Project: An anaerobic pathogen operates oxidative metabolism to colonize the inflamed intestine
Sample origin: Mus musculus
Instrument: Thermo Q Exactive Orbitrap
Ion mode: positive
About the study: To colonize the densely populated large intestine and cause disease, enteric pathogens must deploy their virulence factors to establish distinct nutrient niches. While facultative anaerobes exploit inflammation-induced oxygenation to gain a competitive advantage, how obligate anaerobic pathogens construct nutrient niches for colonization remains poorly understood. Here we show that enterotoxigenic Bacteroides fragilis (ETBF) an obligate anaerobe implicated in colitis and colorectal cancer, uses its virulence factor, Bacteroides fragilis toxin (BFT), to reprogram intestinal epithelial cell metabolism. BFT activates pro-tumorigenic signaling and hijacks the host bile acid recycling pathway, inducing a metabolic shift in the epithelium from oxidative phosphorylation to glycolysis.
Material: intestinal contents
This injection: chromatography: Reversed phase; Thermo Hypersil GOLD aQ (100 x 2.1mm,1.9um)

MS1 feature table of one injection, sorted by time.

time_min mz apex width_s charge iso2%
0.39 98.5122 1.5e6 2 - -
0.40 118.0862 2.9e6 4 - -
0.43 141.9587 1.2e6 5 - -
0.43 118.0862 2.8e6 1 - -
0.43 113.9636 1.1e6 4 - -
0.44 134.0812 7.8e5 1 - -
0.47 98.5122 1.5e6 5 - -
0.48 141.9588 1.3e6 1 - -
0.48 118.0862 2.8e6 1 - -
0.48 113.9637 1.1e6 3 - -
0.49 106.0863 8.9e5 3 - -
0.53 98.5122 1.5e6 3 - -
0.55 85.0845 1.6e6 4 - -
0.55 182.9853 8.9e5 6 - -
0.55 134.0812 8.5e5 5 - -
0.55 118.0862 3.1e6 2 - -
0.56 141.9587 1.2e6 3 - -
0.58 182.9853 8.7e5 1 - -
0.58 90.5262 7.2e5 2 - -
0.59 141.9587 1.2e6 2 - -
0.62 98.5122 1.5e6 1 - -
0.62 141.9587 1.2e6 2 - -
0.63 182.9853 8.5e5 3 - -
0.64 90.5262 7.5e5 2 - -
0.65 85.0846 1.6e6 1 - -
0.66 118.0862 3.1e6 7 1 -
0.66 98.5122 1.5e6 2 - -
0.66 141.9587 1.2e6 1 - -
0.66 106.0863 9.4e5 8 - -
0.66 134.0812 7.9e5 2 - -
0.66 113.9637 1.1e6 4 - -
0.67 182.9853 8.7e5 6 - -
0.68 134.0812 7.9e5 2 - -
0.68 90.5262 7.7e5 8 - -
0.70 98.5122 1.5e6 5 - -
0.70 141.9587 1.2e6 5 - -
0.70 113.9636 1.1e6 2 - -
0.71 134.0812 7.8e5 2 - -
0.74 134.0812 8.1e5 1 - -
0.74 118.0862 2.9e6 2 - -
0.74 106.0863 8.9e5 12 - -
0.75 113.9637 1.1e6 2 - -
0.77 118.0862 3.0e6 1 - -
0.77 141.9587 1.2e6 3 - -
0.77 113.9637 1.1e6 1 - -
0.77 182.9853 8.6e5 4 - -
0.77 134.0812 8.2e5 4 - -
0.79 146.1652 1.3e6 1 - -
0.79 113.9637 1.1e6 2 - -
0.80 141.9588 1.1e6 1 - -
0.80 85.0846 1.3e6 1 - -
0.80 129.1386 8.2e5 1 - -
0.81 118.0862 2.7e6 5 - -
0.83 129.1386 2.0e6 2 - -
0.83 112.1120 1.1e6 2 - -
0.85 73.5317 1.5e6 1 - -
0.86 112.1119 2.3e6 2 - -
0.86 79.0182 1.9e6 1 - -
0.86 95.0441 1.8e6 1 - -
0.87 74.0321 5.7e6 1 - -
0.87 147.1685 4.9e6 2 - -
0.87 86.9930 9.5e5 1 - -
0.87 173.6261 7.4e5 6 2 -
0.87 129.0201 3.3e6 1 - -
0.87 138.1076 1.6e6 6 - -
0.87 73.5862 1.0e6 5 - -
0.87 73.5311 9.0e5 1 - -
0.87 83.0392 7.5e6 2 - -
0.87 84.0117 3.8e6 1 - -
0.87 168.0255 2.3e6 6 1 16
0.88 129.1386 5.6e6 2 - -
0.88 92.0428 9.4e5 1 - -
0.88 145.0095 8.4e5 6 - -
0.88 71.0291 4.9e6 2 - -
0.88 160.1808 1.0e6 4 - -
0.88 147.1622 8.4e5 4 - -
0.89 74.0334 6.3e6 2 - -
0.89 147.1686 5.7e6 3 1 -
0.89 129.5943 1.2e6 7 - -
0.89 142.5896 1.1e6 6 - -
0.89 198.6032 8.8e5 5 - -
0.89 112.1119 3.1e6 3 1 -
0.89 188.1757 3.0e6 1 - -
0.89 72.0808 1.8e6 6 - -
0.89 259.2128 1.0e6 5 - -
0.89 202.1914 8.0e5 7 - -
0.90 89.5071 1.1e6 6 - -
0.90 282.0056 8.4e5 5 - -
0.90 126.9896 8.2e5 5 - -
0.90 129.0200 6.9e6 4 1 6
0.90 84.0118 6.2e6 4 1 -
0.90 102.0220 4.4e6 5 - -
0.90 267.0131 4.3e6 5 1 -
0.90 124.0411 1.9e6 1 - -
0.90 228.6137 1.7e6 6 2 -
0.90 113.9636 1.6e6 8 - -
0.90 192.9763 1.0e6 6 - -
0.90 141.0509 9.9e5 2 - -
0.91 71.0291 6.8e6 4 - -
0.91 94.5457 5.7e6 4 - -
0.91 143.9969 4.3e6 5 - -
0.91 149.9529 2.7e6 5 - -
0.91 91.0279 2.4e6 5 - -
0.91 71.5294 1.4e6 2 - -
0.91 89.5452 1.2e6 4 - -
0.91 423.9545 1.1e6 4 - -
0.91 99.5124 1.1e6 4 - -
0.91 185.9834 1.0e6 5 - -
0.91 213.6084 1.0e6 5 - -
0.91 309.9743 9.5e5 5 - -
0.91 73.0278 9.4e5 1 - -
0.91 240.9671 8.7e5 4 - -
0.91 95.5458 8.4e5 3 - -
0.91 140.5261 8.1e5 4 - -
0.91 283.0261 7.8e5 4 - -
0.91 79.0182 6.9e6 3 - -
0.91 95.0441 6.8e6 3 - -
0.91 99.5313 3.8e6 4 - -
0.91 266.0160 3.5e6 5 1 16
0.91 102.0339 2.8e6 5 - -
0.91 92.5414 1.9e6 4 - -
0.91 139.5273 1.5e6 5 - -
0.91 103.0504 1.0e6 5 - -
0.91 80.0347 9.8e5 3 - -
0.91 129.5761 9.7e5 3 - -
0.91 75.0324 8.5e5 6 - -
0.91 184.9856 7.5e5 6 - -
0.91 255.9441 7.4e5 5 - -
0.91 171.0434 7.3e5 5 - -
0.91 70.5143 7.3e5 4 - -
0.92 198.9400 2.9e6 5 1 14
0.92 84.0380 2.5e6 3 - -
0.92 200.9731 2.2e6 4 1 26
0.92 268.9478 1.1e6 5 - -
0.92 263.9331 9.1e5 4 - -
0.92 91.0144 8.8e5 4 - -
0.92 301.1505 8.5e5 5 - -
0.92 215.1265 7.6e5 6 - -
0.92 112.9666 7.3e5 5 - -
0.92 257.9770 2.5e6 5 - -
0.92 92.0430 2.1e6 2 - -
0.92 151.9497 1.8e6 5 1 61
0.92 98.5122 1.6e6 7 - -
0.92 124.0870 1.4e6 7 - -
0.92 182.9624 1.3e6 4 - -
0.92 353.9468 1.1e6 4 1 33
0.92 92.5226 9.0e5 4 - -
0.92 89.0087 7.7e5 4 - -
0.93 130.0169 8.1e6 5 - -
0.93 239.9665 7.3e6 5 1 15
0.93 79.0182 6.8e6 2 - -
0.93 175.1190 5.9e6 1 - -
0.93 83.0151 4.2e6 5 1 -
0.93 101.0253 3.2e6 5 - -
0.93 86.9931 2.4e6 5 - -
0.93 102.9703 2.2e6 5 - -
0.93 218.9837 2.2e6 4 1 24
0.93 204.1344 2.1e6 4 - -
0.93 190.9794 1.6e6 5 - -
0.93 261.1557 1.6e6 4 - -
0.93 275.1713 1.6e6 3 - -
0.93 109.5785 1.3e6 3 - -
0.93 97.9915 1.2e6 4 - -
0.93 140.9617 1.1e6 5 - -
0.93 214.9175 1.0e6 3 - -
0.93 232.1405 9.0e5 3 - -
0.93 255.9388 7.8e5 4 - -
0.93 146.0299 2.8e6 5 1 15
0.93 216.9507 2.4e6 5 1 15
0.93 141.9587 2.0e6 8 - -
0.93 72.0279 1.4e6 5 - -
0.93 248.1605 1.4e6 3 - -
0.93 280.9931 1.4e6 5 - -
0.93 182.9852 1.4e6 7 - -
0.93 118.0348 1.3e6 2 - -
0.93 88.0235 1.1e6 4 - -
0.93 105.0033 1.1e6 4 - -
0.94 168.0768 5.0e6 1 1 -
0.94 94.5467 4.5e6 3 - -
0.94 169.0459 4.4e6 5 1 -
0.94 152.0387 4.2e6 2 - -
0.94 218.1500 3.1e6 3 1 -
0.94 234.1449 2.8e6 4 - -
0.94 163.1078 1.4e6 3 - -
0.94 98.0138 1.1e6 5 - -
0.94 95.0606 1.1e6 6 - -
0.94 283.1401 9.1e5 3 - -
0.94 276.1554 8.6e5 3 - -
0.94 156.0142 7.5e5 5 - -
0.94 94.5470 3.0e6 2 - -
0.94 309.1655 1.0e6 3 - -
0.94 129.1022 7.7e5 4 - -
0.94 182.0926 1.0e6 4 - -
0.94 117.5760 9.2e5 3 - -
0.95 168.0769 5.7e6 2 1 -
0.95 156.0769 2.8e6 5 - -
0.95 94.5457 2.8e6 2 - -
0.95 234.1813 1.1e6 5 - -
0.95 123.5942 9.2e5 5 - -
0.95 198.0874 7.8e5 3 - -
